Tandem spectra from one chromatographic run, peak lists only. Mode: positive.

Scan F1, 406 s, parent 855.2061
167.057:6, 170.028:6, 184.073:9, 191.105:6, 225.135:7, 266.990:5, 268.008:7, 285.015:8, 300.065:6, 303.903:7, 316.850:6, 345.781:6, 355.077:38, 356.071:17, 357.067:24, 358.846:6, 371.102:24, 372.109:13, 373.099:12, 374.094:7, 375.103:5, 446.119:18, 447.124:7, 482.762:5, 499.090:6, 506.127:6, 520.811:10, 520.840:7, 522.019:6, 522.137:6, 523.050:7, 561.018:6, 783.581:7, 817.212:7, 852.232:6, 855.210:100

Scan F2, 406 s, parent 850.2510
75.042:12, 184.075:13, 223.066:47, 224.863:16, 225.038:14, 239.103:12, 281.053:22, 297.086:14, 299.058:24, 299.092:19, 341.017:21, 355.068:100, 356.079:23, 357.069:13, 359.027:30, 371.103:36, 372.102:24, 415.033:18, 429.089:44, 445.119:63, 447.114:17, 450.812:12, 464.137:13, 506.106:13, 527.008:12, 563.396:14, 577.533:15, 593.172:14, 599.521:12, 600.498:25, 672.056:17, 682.358:15, 760.418:12, 782.521:22, 782.576:36, 846.613:28

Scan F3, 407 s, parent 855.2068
142.100:5, 146.981:4, 180.825:5, 208.010:4, 208.911:6, 223.983:6, 225.042:4, 225.069:6, 250.977:5, 281.052:6, 297.085:8, 298.092:5, 299.063:9, 304.070:5, 341.020:7, 343.018:6, 355.072:20, 356.076:9, 357.071:10, 359.039:6, 360.031:5, 361.763:5, 371.103:25, 372.088:5, 372.111:6, 373.105:20, 374.096:7, 402.954:5, 430.084:7, 446.125:11, 446.744:6, 447.155:5, 690.929:4, 851.588:5, 852.245:6, 855.204:100

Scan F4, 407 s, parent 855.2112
224.073:7, 225.072:5, 265.998:8, 281.052:5, 285.014:8, 290.002:6, 301.061:6, 337.825:5, 344.005:6, 352.148:6, 355.068:6, 356.021:5, 356.072:10, 357.070:9, 372.100:9, 373.102:19, 374.098:14, 401.729:6, 413.873:6, 415.039:8, 416.788:5, 417.043:6, 429.086:6, 445.116:7, 446.127:14, 462.682:5, 473.739:5, 502.338:5, 598.839:5, 619.515:6, 664.783:5, 665.747:6, 792.089:5, 797.502:5, 850.452:5, 855.202:100

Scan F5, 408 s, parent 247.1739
80.948:7, 124.088:100, 125.086:8, 148.088:18, 165.120:7, 185.994:4, 189.111:4, 206.136:7, 247.171:14

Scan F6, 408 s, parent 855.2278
101.062:31, 146.979:32, 168.056:29, 213.047:33, 256.136:27, 257.936:31, 268.003:28, 313.935:26, 329.020:27, 353.278:46, 355.073:41, 355.245:37, 357.073:97, 371.106:37, 373.104:33, 374.109:29, 395.173:27, 416.037:27, 419.996:29, 433.210:32, 447.120:100, 448.106:33, 458.379:32, 502.669:29, 517.278:29, 518.753:32, 521.655:35, 522.811:32, 648.633:27, 683.446:40, 685.410:38, 716.321:28, 782.552:30, 785.590:28, 799.523:38, 853.700:37

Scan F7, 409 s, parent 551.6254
80.949:55, 132.987:47, 181.085:42, 184.890:80, 198.865:58, 216.925:84, 224.879:58, 245.946:58, 255.980:60, 256.144:40, 269.847:31, 272.977:56, 275.225:31, 284.818:51, 289.978:60, 291.998:65, 299.873:49, 311.168:64, 316.043:53, 336.100:49, 346.201:49, 354.827:45, 355.064:56, 381.280:38, 459.366:35, 477.269:51, 481.290:49, 485.354:42, 488.767:42, 504.685:51, 508.959:42, 547.074:38, 548.317:44, 548.847:31, 549.304:35, 549.373:100

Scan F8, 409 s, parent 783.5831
125.000:4, 184.075:100, 185.075:5, 599.497:3, 723.497:7, 724.511:4, 783.588:7

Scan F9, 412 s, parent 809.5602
80.946:18, 141.071:10, 146.982:19, 184.076:100, 189.171:11, 190.902:7, 191.026:8, 220.981:9, 250.031:10, 255.944:7, 308.823:7, 314.143:10, 372.999:7, 412.851:7, 466.264:9, 468.260:8, 470.889:7, 474.810:7, 498.120:9, 507.403:10, 522.896:7, 528.340:7, 580.931:7, 603.538:22, 603.583:8, 625.510:55, 626.506:22, 628.543:10, 749.460:10, 749.511:79, 750.509:34, 765.598:10, 768.371:8, 806.464:9, 807.408:13, 807.542:7

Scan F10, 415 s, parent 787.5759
184.074:100, 185.078:4, 783.564:4

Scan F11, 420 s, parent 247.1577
123.917:6, 124.087:100, 125.051:4, 125.091:17, 133.934:4, 148.091:7, 165.115:7, 206.141:4, 220.213:4, 222.968:5, 245.120:4

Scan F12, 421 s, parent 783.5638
146.983:3, 184.075:100, 185.076:9, 577.509:5, 723.499:9

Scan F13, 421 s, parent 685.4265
80.953:4, 90.981:3, 177.992:3, 191.043:3, 206.895:5, 208.888:5, 218.925:4, 223.897:3, 226.961:4, 252.882:4, 268.042:3, 285.020:4, 300.794:3, 317.209:6, 318.205:3, 343.071:5, 356.822:3, 358.811:4, 358.856:4, 366.945:3, 382.997:3, 399.229:4, 429.099:5, 515.758:3, 519.277:4, 522.881:4, 550.432:4, 578.608:3, 589.693:4, 604.056:3, 620.395:3, 620.994:3, 627.021:5, 639.069:3, 683.429:12, 685.436:100

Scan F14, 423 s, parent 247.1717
80.949:15, 83.061:6, 124.059:3, 124.088:100, 125.090:23, 132.986:3, 148.093:4, 165.113:12, 189.113:8, 204.189:4, 206.136:3, 238.891:3, 247.169:21

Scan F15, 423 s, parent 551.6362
80.949:6, 82.942:7, 132.986:12, 190.906:16, 198.869:11, 216.921:22, 217.055:6, 225.092:6, 226.949:10, 237.003:6, 268.969:6, 269.863:10, 298.353:17, 299.184:6, 311.285:7, 313.921:6, 317.172:8, 319.119:8, 344.793:7, 358.195:6, 359.851:9, 364.251:10, 374.763:7, 381.273:9, 382.165:7, 424.157:8, 434.909:6, 438.784:8, 469.789:9, 479.199:4, 491.145:9, 511.391:5, 532.989:10, 549.428:9, 549.605:5, 551.632:100

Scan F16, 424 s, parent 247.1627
80.950:7, 119.977:6, 124.088:100, 125.091:6, 148.089:12, 166.112:4, 189.113:7, 206.147:3

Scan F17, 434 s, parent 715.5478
90.977:11, 178.980:12, 184.980:12, 200.950:13, 208.891:9, 210.893:11, 216.927:13, 226.957:11, 227.947:13, 241.910:14, 272.863:9, 276.987:12, 317.009:10, 334.768:11, 342.911:10, 380.933:9, 381.297:10, 381.751:9, 405.918:10, 411.908:9, 423.309:10, 423.935:11, 431.094:9, 456.925:8, 497.842:9, 511.288:10, 543.354:9, 552.026:11, 598.788:11, 647.497:11, 647.557:100, 648.482:9, 648.556:22, 649.568:15, 677.149:11, 713.607:13

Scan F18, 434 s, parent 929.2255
200.959:11, 221.092:11, 223.069:26, 225.045:13, 254.801:10, 274.979:13, 297.081:14, 298.973:12, 299.062:15, 299.086:12, 301.061:11, 305.016:9, 315.086:12, 354.924:10, 356.074:13, 371.112:41, 377.908:10, 398.819:9, 430.090:35, 445.124:16, 446.076:10, 472.845:10, 488.967:15, 506.378:12, 513.968:10, 521.140:10, 588.798:15, 647.563:31, 723.173:11, 749.467:10, 762.913:9, 808.549:11, 808.577:13, 883.124:11, 926.282:16, 929.218:100

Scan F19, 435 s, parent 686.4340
140.903:10, 163.049:8, 210.894:10, 216.918:6, 217.103:10, 226.960:7, 260.246:9, 268.860:8, 279.009:7, 305.909:8, 315.188:6, 342.883:6, 352.919:11, 355.862:9, 375.867:12, 388.783:7, 392.801:9, 400.734:6, 401.898:7, 402.804:10, 416.490:8, 438.722:9, 448.902:10, 464.986:8, 516.969:8, 587.356:7, 605.210:7, 619.725:8, 644.015:6, 683.453:9, 683.535:7, 683.694:7, 683.759:7, 683.968:8, 684.539:8, 686.442:100

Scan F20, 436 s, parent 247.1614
80.947:11, 124.088:100, 125.093:11, 148.096:3, 189.114:8, 206.140:8, 230.142:4

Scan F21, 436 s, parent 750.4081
132.988:7, 167.105:11, 185.005:8, 203.939:7, 216.923:25, 218.918:12, 245.955:13, 296.802:6, 311.022:8, 323.132:9, 352.907:7, 363.293:7, 371.905:6, 381.892:12, 386.999:9, 415.878:8, 425.079:6, 442.935:7, 455.821:7, 465.207:7, 468.802:6, 503.760:9, 545.840:12, 631.693:6, 637.295:6, 653.320:6, 695.355:7, 709.305:10, 709.385:100, 710.383:56, 711.385:46, 712.373:27, 712.436:8, 735.582:7, 746.602:10, 747.806:7

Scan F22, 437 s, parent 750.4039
82.944:6, 184.076:5, 190.905:5, 208.902:5, 216.924:12, 224.887:5, 299.950:6, 313.013:5, 342.872:15, 343.879:7, 410.905:5, 412.767:6, 433.005:6, 435.192:5, 441.307:7, 443.126:6, 459.895:6, 471.155:6, 485.846:6, 494.073:8, 606.589:5, 614.794:5, 633.434:7, 638.286:5, 695.353:5, 709.271:6, 709.378:100, 709.510:7, 710.245:7, 710.391:57, 711.378:36, 712.393:15, 713.392:9, 746.522:5, 747.153:9, 747.538:5

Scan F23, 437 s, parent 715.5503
82.952:8, 158.965:9, 199.100:9, 208.893:8, 209.892:6, 216.923:13, 243.940:6, 275.006:6, 288.835:6, 290.951:7, 308.813:8, 326.885:7, 342.857:6, 344.857:7, 348.882:5, 377.914:5, 379.848:5, 381.821:9, 384.779:5, 384.820:6, 532.996:8, 545.930:7, 546.183:6, 549.497:6, 583.450:6, 602.805:7, 641.985:7, 645.539:7, 647.263:7, 647.562:100, 648.555:23, 649.572:21, 656.185:7, 672.982:5, 699.498:5, 712.379:10

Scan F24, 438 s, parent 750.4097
185.026:4, 198.872:3, 200.870:3, 220.945:4, 248.873:4, 263.200:3, 270.815:3, 294.943:4, 305.223:3, 391.763:3, 402.828:3, 430.699:3, 451.295:4, 459.837:4, 462.777:4, 476.971:4, 480.093:5, 605.973:3, 631.167:3, 652.680:3, 653.322:3, 676.000:3, 691.167:4, 693.338:4, 709.242:3, 709.308:5, 709.378:100, 710.378:37, 711.386:48, 712.380:21, 713.374:4

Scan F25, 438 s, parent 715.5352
123.038:7, 186.887:7, 206.897:8, 234.890:7, 236.998:8, 250.183:8, 254.825:10, 298.875:7, 299.046:7, 314.852:8, 354.175:7, 369.196:12, 400.972:9, 405.861:10, 410.029:9, 413.016:11, 416.060:6, 419.388:12, 421.728:8, 429.988:9, 434.976:8, 463.270:7, 484.047:6, 493.293:6, 539.885:7, 546.000:8, 614.988:11, 622.834:8, 647.561:100, 648.572:24, 649.468:11, 649.578:10, 650.546:16, 652.987:11, 661.477:7, 671.012:8

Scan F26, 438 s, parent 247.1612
80.946:4, 124.089:100, 125.088:5, 148.083:4, 165.112:4, 166.957:4, 189.115:19, 190.120:4, 199.983:3, 206.141:14, 207.150:3

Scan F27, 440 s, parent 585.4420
80.948:18, 107.965:14, 200.961:16, 213.985:15, 226.953:13, 254.822:10, 288.970:7, 299.146:12, 303.086:13, 326.895:9, 368.858:10, 388.835:12, 412.865:9, 519.150:11, 523.401:6, 529.400:13, 537.541:8, 582.482:14, 583.241:16, 583.445:9, 585.447:100

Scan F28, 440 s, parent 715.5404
184.074:11, 200.958:14, 208.890:9, 209.016:12, 211.247:14, 216.930:6, 226.948:13, 280.846:9, 316.091:9, 317.208:11, 326.879:5, 337.194:12, 344.864:8, 345.094:8, 378.799:9, 380.934:6, 387.213:7, 402.840:10, 412.806:8, 424.851:7, 482.914:8, 484.351:10, 498.312:7, 503.409:6, 509.445:7, 543.251:10, 573.508:18, 633.070:8, 647.563:100, 648.496:7, 648.571:43, 649.584:7, 663.501:10, 713.348:15

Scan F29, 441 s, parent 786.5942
125.000:5, 184.075:100, 185.079:5, 647.560:5, 648.564:6, 782.565:11, 783.569:4, 784.589:4, 786.600:38

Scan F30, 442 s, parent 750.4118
80.947:5, 190.905:9, 195.118:6, 216.928:6, 226.959:8, 252.153:7, 253.882:6, 271.050:7, 278.800:7, 315.065:6, 331.146:5, 332.146:6, 364.891:6, 382.165:5, 401.214:5, 487.190:5, 507.185:6, 521.222:6, 535.244:6, 581.876:5, 597.377:7, 653.318:9, 654.322:6, 691.630:7, 693.350:21, 694.344:17, 695.368:7, 709.380:100, 710.389:54, 711.379:39, 712.382:25, 713.393:14, 715.428:6, 747.491:5, 747.589:8, 750.422:5

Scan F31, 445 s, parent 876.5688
90.978:7, 146.983:21, 175.028:10, 197.925:10, 200.949:8, 269.974:9, 286.915:7, 297.786:7, 310.898:9, 319.053:8, 384.999:7, 398.915:9, 437.898:7, 473.920:9, 526.952:7, 573.890:10, 579.959:10, 614.711:9, 625.490:14, 625.526:22, 625.576:8, 639.083:9, 640.315:7, 647.542:7, 662.844:11, 663.583:9, 725.578:9, 743.795:8, 749.504:18, 750.522:16, 808.584:100, 809.576:31, 810.591:23, 820.420:10, 873.576:9, 876.572:36

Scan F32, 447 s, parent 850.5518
90.979:18, 146.983:36, 158.970:21, 163.078:10, 164.992:8, 178.942:10, 184.073:8, 213.009:11, 216.927:10, 226.951:30, 242.934:10, 247.920:9, 252.877:9, 362.930:8, 364.938:8, 388.856:8, 446.813:9, 449.924:11, 515.886:12, 524.767:8, 546.827:12, 599.505:10, 600.492:12, 613.558:8, 624.841:10, 650.769:9, 664.796:11, 668.829:11, 724.508:9, 781.608:14, 782.486:9, 782.563:100, 783.568:31, 847.676:14, 848.503:10, 850.546:46

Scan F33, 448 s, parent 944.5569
86.098:10, 135.117:12, 146.982:14, 200.956:10, 226.952:27, 227.960:9, 268.819:11, 298.987:8, 336.924:22, 374.842:14, 380.960:12, 388.182:9, 400.916:12, 512.897:10, 577.534:10, 603.542:23, 625.518:18, 626.525:46, 630.790:9, 668.770:9, 716.449:10, 716.693:18, 718.917:11, 749.519:29, 750.575:9, 751.533:16, 774.698:11, 808.592:100, 809.596:20, 810.600:10, 812.869:9, 817.559:10, 821.873:11, 876.576:16, 877.544:9, 877.644:10

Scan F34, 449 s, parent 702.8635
90.978:5, 158.966:9, 184.891:10, 185.897:9, 200.946:7, 208.056:7, 226.956:100, 227.953:9, 228.961:8, 247.175:8, 252.879:6, 291.906:7, 294.865:6, 294.949:14, 297.159:9, 362.924:31, 363.295:4, 413.903:5, 416.970:5, 430.917:50, 431.483:4, 431.865:5, 432.736:9, 457.050:7, 491.968:5, 498.924:9, 499.913:13, 501.791:6, 562.300:10, 566.902:13, 589.889:8, 609.874:6, 613.587:6, 634.481:8, 641.506:7, 699.434:7

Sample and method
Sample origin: Homo sapiens
Mass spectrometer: maXis
Preparation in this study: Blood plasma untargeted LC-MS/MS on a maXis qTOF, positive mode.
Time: 000 min after dosing
Method: LC-MS/MS positive mode maXis
Clinical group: before antibiotics
Material: blood plasma
Treatment: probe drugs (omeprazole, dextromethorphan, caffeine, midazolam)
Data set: INN - Drug Metabolism Blood
